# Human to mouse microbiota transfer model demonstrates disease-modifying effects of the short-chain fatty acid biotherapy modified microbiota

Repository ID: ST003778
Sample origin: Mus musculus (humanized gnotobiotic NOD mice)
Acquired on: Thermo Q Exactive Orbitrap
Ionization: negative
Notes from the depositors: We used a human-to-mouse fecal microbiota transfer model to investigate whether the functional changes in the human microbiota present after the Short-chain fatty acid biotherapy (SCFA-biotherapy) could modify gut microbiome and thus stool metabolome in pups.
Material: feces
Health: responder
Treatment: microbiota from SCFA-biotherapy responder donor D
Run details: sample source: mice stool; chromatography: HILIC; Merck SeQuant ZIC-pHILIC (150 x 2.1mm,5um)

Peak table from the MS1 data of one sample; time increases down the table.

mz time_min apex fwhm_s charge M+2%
220.0727 10.27 9.2e5 20 - -
236.0597 10.27 6.6e5 13 - -
270.0733 10.27 5.7e5 15 - -
195.0662 10.27 5.4e5 18 - -
458.2255 10.27 4.6e5 46 - -
412.1872 10.27 4.1e5 16 - -
129.0193 10.27 3.4e5 56 - -
585.1211 10.27 3.0e5 8 - -
480.1716 10.27 3.0e5 8 - -
253.2172 10.27 2.7e5 15 - -
267.0179 10.27 2.6e5 26 - -
563.1400 10.28 2.8e6 25 - -
281.1142 10.28 1.7e6 32 - -
292.1039 10.28 9.0e5 25 - -
384.0764 10.28 4.5e5 23 - -
112.0515 10.28 3.9e5 16 - -
262.0933 10.28 3.3e5 26 - -
538.1271 10.28 2.7e5 42 - -
196.0727 10.30 1.4e6 23 - -
282.1211 10.30 1.2e6 13 - -
256.1301 10.30 6.2e5 34 - -
202.1135 10.30 4.8e5 13 - -
261.0441 10.30 3.9e5 11 - -
355.1255 10.30 3.7e5 48 - -
140.0353 10.30 3.2e5 12 - -
248.0773 10.30 3.2e5 47 - -
91.0399 10.31 1.9e6 5 - -
281.0664 10.31 6.2e5 18 - -
429.1627 10.31 5.0e5 6 - -
308.0802 10.31 3.1e5 8 - -
277.1181 10.31 3.0e5 11 - -
140.0716 10.31 2.7e5 15 - -
191.0203 10.31 2.6e5 14 - -
173.0566 10.33 2.5e6 24 - -
151.0400 10.33 2.0e6 15 - -
570.1353 10.33 1.3e6 17 1 -
228.0988 10.33 1.2e6 21 - -
202.1092 10.33 1.1e6 11 - -
564.1436 10.33 8.4e5 24 - -
153.0392 10.33 5.8e5 11 - -
155.0825 10.33 5.5e5 11 - -
213.0075 10.33 4.8e5 15 - -
290.1238 10.33 4.5e5 34 - -
362.0644 10.33 3.4e5 11 - -
321.0816 10.33 2.9e5 13 - -
291.1083 10.33 2.6e5 26 - -
239.0673 10.34 2.5e6 15 1 -
259.0820 10.34 2.3e6 23 - -
202.0875 10.34 2.1e6 24 - -
330.1670 10.34 1.9e6 78 - -
202.0975 10.34 1.8e6 20 - -
176.0466 10.34 9.8e5 13 - -
379.1257 10.34 5.7e5 11 - -
290.1368 10.34 5.0e5 32 - -
363.1400 10.34 4.2e5 16 - -
401.2037 10.34 3.9e5 10 - -
158.0641 10.34 3.7e5 23 - -
307.1297 10.34 3.4e5 15 - -
189.0772 10.34 2.8e5 17 - -
159.0298 10.36 9.7e5 45 - -
246.0878 10.36 6.7e5 15 - -
307.0857 10.36 6.1e5 15 - -
162.0489 10.36 5.8e5 29 - -
288.0555 10.36 5.7e5 13 - -
263.0772 10.36 5.4e5 74 - -
314.1002 10.36 3.9e5 15 - -
164.5796 10.36 3.6e5 10 - -
375.0868 10.36 3.3e5 9 - -
572.3408 10.36 2.8e5 16 - -
143.0349 10.37 2.3e6 23 - -
256.0937 10.37 1.2e6 24 - -
164.5496 10.37 9.4e5 15 - -
488.1873 10.37 6.8e5 10 - -
781.3513 10.37 3.9e5 11 - -
450.1719 10.37 3.8e5 21 - -
455.2284 10.37 3.6e5 17 - -
253.1308 10.37 3.1e5 11 - -
328.1518 10.37 3.0e5 8 - -
345.1303 10.37 2.8e5 11 - -
300.1216 10.37 2.6e5 5 - -
181.0367 10.39 2.5e6 15 - -
231.1236 10.39 7.2e5 9 - -
384.1157 10.39 6.8e5 13 - -
422.1930 10.39 6.5e5 34 - -
438.1612 10.39 5.1e5 33 - -
325.0536 10.39 4.1e5 16 - -
173.0107 10.39 4.0e5 8 - -
421.1289 10.39 3.8e5 20 - -
190.0508 10.39 3.3e5 25 - -
156.9430 10.39 3.2e5 11 - -
473.1773 10.39 2.9e5 10 - -
406.1300 10.39 2.8e5 20 - -
364.1253 10.40 6.0e5 26 - -
149.0816 10.40 3.1e5 25 - -
509.2269 10.40 3.0e5 7 - -
466.1551 10.40 2.8e5 5 - -
284.0442 10.42 9.0e5 22 - -
308.0810 10.42 5.7e5 22 - -
414.1401 10.42 3.7e5 24 - -
293.0876 10.42 3.4e5 28 - -
